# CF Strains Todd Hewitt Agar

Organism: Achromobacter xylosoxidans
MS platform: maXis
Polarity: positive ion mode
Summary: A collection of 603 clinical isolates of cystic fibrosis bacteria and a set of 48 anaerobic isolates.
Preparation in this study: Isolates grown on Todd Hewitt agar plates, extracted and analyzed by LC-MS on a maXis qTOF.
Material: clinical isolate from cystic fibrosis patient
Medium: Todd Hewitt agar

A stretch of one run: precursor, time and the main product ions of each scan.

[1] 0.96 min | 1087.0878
[120.081, 6 / 166.085, 14 / 167.088, 4 / 210.051, 7 / 571.237, 4 / 670.698, 6 / 731.587, 5 / 879.068, 5 / 922.011, 100 / 922.118, 4 / 923.007, 30]

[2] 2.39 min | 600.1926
[115.051, 12 / 127.048, 21 / 128.054, 15 / 131.079, 10 / 148.020, 12 / 156.129, 10 / 168.063, 10 / 169.059, 10 / 189.107, 10 / 201.120, 19 / 202.124, 10 / 215.062, 14 / 217.125, 10 / 228.091, 15 / 229.121, 19 / 245.076, 10 / 256.091, 15 / 258.120, 13 / 268.127, 13 / 274.100, 100 / 276.104, 10 / 279.137, 12 / 313.009, 10 / 331.121, 12 / 355.160, 10 / 388.196, 11 / 393.076, 10 / 397.172, 12 / 442.300, 11 / 465.092, 10 / 484.199, 13 / 496.149, 11 / 502.212, 17 / 503.228, 13 / 534.428, 11 / 581.262, 11]

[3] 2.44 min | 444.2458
[83.059, 14 / 84.047, 13 / 99.854, 14 / 102.058, 14 / 112.055, 13 / 129.102, 13 / 136.058, 15 / 139.087, 22 / 140.070, 70 / 145.055, 13 / 148.063, 23 / 157.092, 12 / 167.081, 21 / 168.094, 13 / 171.112, 18 / 183.112, 13 / 184.107, 70 / 185.095, 20 / 201.130, 21 / 202.118, 18 / 212.101, 20 / 213.103, 15 / 215.139, 100 / 216.140, 35 / 217.078, 14 / 219.092, 20 / 227.099, 16 / 244.125, 35 / 244.154, 12 / 245.126, 22 / 265.125, 13 / 304.136, 15 / 307.142, 12 / 315.080, 14 / 328.164, 13 / 429.216, 15]

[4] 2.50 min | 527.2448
[78.041, 15 / 84.081, 20 / 101.074, 16 / 102.064, 18 / 103.058, 13 / 127.085, 17 / 130.082, 19 / 138.052, 14 / 183.081, 15 / 188.068, 17 / 199.130, 14 / 204.848, 15 / 209.090, 14 / 210.051, 15 / 217.118, 100 / 244.129, 14 / 246.091, 14 / 248.146, 14 / 249.038, 13 / 269.122, 13 / 270.151, 13 / 279.075, 16 / 286.133, 13 / 294.141, 16 / 297.111, 14 / 315.147, 13 / 320.677, 13 / 341.222, 21 / 357.188, 14 / 360.095, 16 / 369.107, 13 / 372.828, 16 / 425.230, 15 / 445.185, 14 / 485.522, 19 / 502.974, 15]

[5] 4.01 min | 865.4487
[229.152, 14 / 268.166, 27 / 278.148, 45 / 279.149, 11 / 296.160, 23 / 323.206, 12 / 377.219, 9 / 391.234, 40 / 419.224, 24 / 420.235, 8 / 447.224, 12 / 488.293, 11 / 516.281, 8 / 526.269, 9 / 544.281, 100 / 545.279, 49 / 568.236, 8 / 571.350, 8 / 573.298, 9 / 599.318, 54 / 600.323, 21 / 617.331, 37 / 618.333, 19 / 619.342, 9 / 657.363, 23 / 658.366, 8 / 670.391, 11 / 688.389, 9 / 698.387, 80 / 699.392, 26 / 700.403, 16 / 716.397, 21 / 717.394, 24 / 847.437, 9 / 848.443, 10 / 865.454, 13]

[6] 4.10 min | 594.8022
[86.007, 14 / 104.059, 13 / 144.065, 13 / 155.084, 12 / 183.143, 24 / 190.935, 13 / 202.126, 12 / 211.141, 30 / 213.086, 20 / 217.132, 22 / 221.136, 13 / 229.152, 13 / 230.110, 38 / 239.152, 13 / 244.121, 21 / 245.127, 27 / 263.140, 14 / 317.148, 17 / 318.128, 100 / 319.126, 17 / 326.204, 16 / 328.654, 16 / 337.216, 24 / 338.248, 14 / 360.193, 15 / 364.120, 13 / 365.177, 20 / 365.214, 14 / 366.224, 14 / 385.665, 15 / 416.225, 14 / 419.185, 13 / 427.262, 13 / 462.273, 21 / 547.080, 12 / 581.337, 14]

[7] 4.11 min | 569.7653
[117.999, 19 / 136.078, 16 / 157.134, 16 / 171.078, 17 / 186.796, 17 / 197.127, 21 / 211.143, 20 / 229.152, 55 / 263.132, 30 / 294.178, 25 / 344.197, 16 / 363.411, 18 / 367.226, 16 / 369.049, 16 / 382.716, 17 / 439.199, 18 / 441.211, 56 / 441.728, 27 / 456.230, 16 / 468.752, 16 / 472.737, 18 / 473.268, 20 / 482.237, 17 / 503.268, 17 / 512.743, 42 / 513.242, 22 / 525.266, 67 / 525.762, 50 / 526.267, 39 / 526.506, 28 / 539.250, 19 / 561.253, 100 / 561.754, 77 / 562.252, 22 / 563.239, 21 / 569.763, 52]

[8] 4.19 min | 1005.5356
[115.083, 12 / 175.035, 12 / 183.146, 12 / 205.119, 12 / 214.191, 12 / 229.145, 11 / 243.128, 11 / 306.122, 12 / 309.036, 12 / 339.064, 14 / 348.151, 11 / 460.686, 11 / 473.178, 11 / 496.321, 11 / 528.846, 15 / 556.203, 12 / 581.760, 13 / 671.336, 11 / 682.986, 12 / 686.451, 11 / 780.174, 11 / 790.386, 14 / 793.373, 11 / 794.398, 11 / 795.463, 11 / 828.601, 14 / 849.463, 13 / 872.908, 11 / 878.457, 19 / 952.373, 15 / 983.344, 11 / 988.499, 30 / 989.500, 11 / 996.811, 12 / 1003.526, 13 / 1005.541, 100]

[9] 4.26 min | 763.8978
[129.154, 15 / 134.170, 11 / 177.050, 10 / 212.113, 10 / 229.149, 13 / 230.114, 10 / 231.822, 11 / 240.146, 11 / 244.126, 100 / 245.124, 10 / 246.141, 13 / 263.136, 12 / 275.090, 10 / 278.116, 11 / 295.188, 10 / 312.155, 10 / 312.186, 11 / 344.182, 10 / 357.206, 13 / 411.197, 10 / 476.166, 12 / 479.273, 10 / 489.234, 11 / 499.226, 12 / 502.982, 11 / 519.822, 12 / 523.823, 15 / 548.233, 10 / 552.202, 10 / 594.313, 11 / 606.770, 11 / 613.384, 10 / 635.619, 15 / 656.322, 14 / 657.324, 15 / 761.348, 10]

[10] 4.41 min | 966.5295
[129.102, 4 / 189.851, 4 / 213.136, 4 / 215.138, 4 / 248.154, 4 / 263.131, 4 / 360.096, 4 / 360.140, 4 / 360.191, 100 / 361.194, 26 / 362.199, 6 / 381.203, 7 / 395.278, 4 / 409.206, 5 / 415.651, 5 / 459.262, 8 / 461.288, 4 / 472.223, 4 / 480.290, 4 / 508.274, 24 / 548.263, 5 / 549.274, 6 / 607.346, 11 / 608.346, 7 / 627.128, 4 / 715.391, 4 / 716.811, 4 / 729.218, 4 / 740.369, 6 / 781.463, 4 / 845.776, 5 / 927.432, 4 / 928.434, 4 / 962.492, 8 / 963.508, 6 / 964.521, 4]

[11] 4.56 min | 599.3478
[98.061, 6 / 120.107, 7 / 132.099, 9 / 133.058, 7 / 169.129, 11 / 213.168, 6 / 217.138, 8 / 229.157, 7 / 230.111, 20 / 245.126, 10 / 296.195, 18 / 310.208, 8 / 314.187, 10 / 342.183, 8 / 343.192, 8 / 360.193, 7 / 376.163, 7 / 376.222, 15 / 377.216, 11 / 391.724, 7 / 395.265, 17 / 397.241, 13 / 409.212, 7 / 430.223, 15 / 473.274, 100 / 473.352, 8 / 474.282, 26 / 475.275, 9 / 476.282, 8 / 480.697, 7 / 496.311, 10 / 504.160, 6 / 508.279, 8 / 527.279, 11 / 572.338, 7 / 596.365, 8]

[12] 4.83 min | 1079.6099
[195.106, 1 / 279.154, 1 / 326.998, 1 / 342.183, 2 / 381.214, 1 / 409.210, 3 / 455.253, 1 / 473.166, 1 / 473.275, 100 / 474.277, 31 / 475.278, 5 / 476.276, 1 / 480.283, 2 / 508.277, 6 / 509.279, 2 / 556.747, 1 / 572.339, 3 / 573.346, 2 / 573.410, 1 / 580.351, 1 / 607.344, 12 / 608.344, 4 / 705.445, 1 / 921.034, 1 / 949.509, 1]
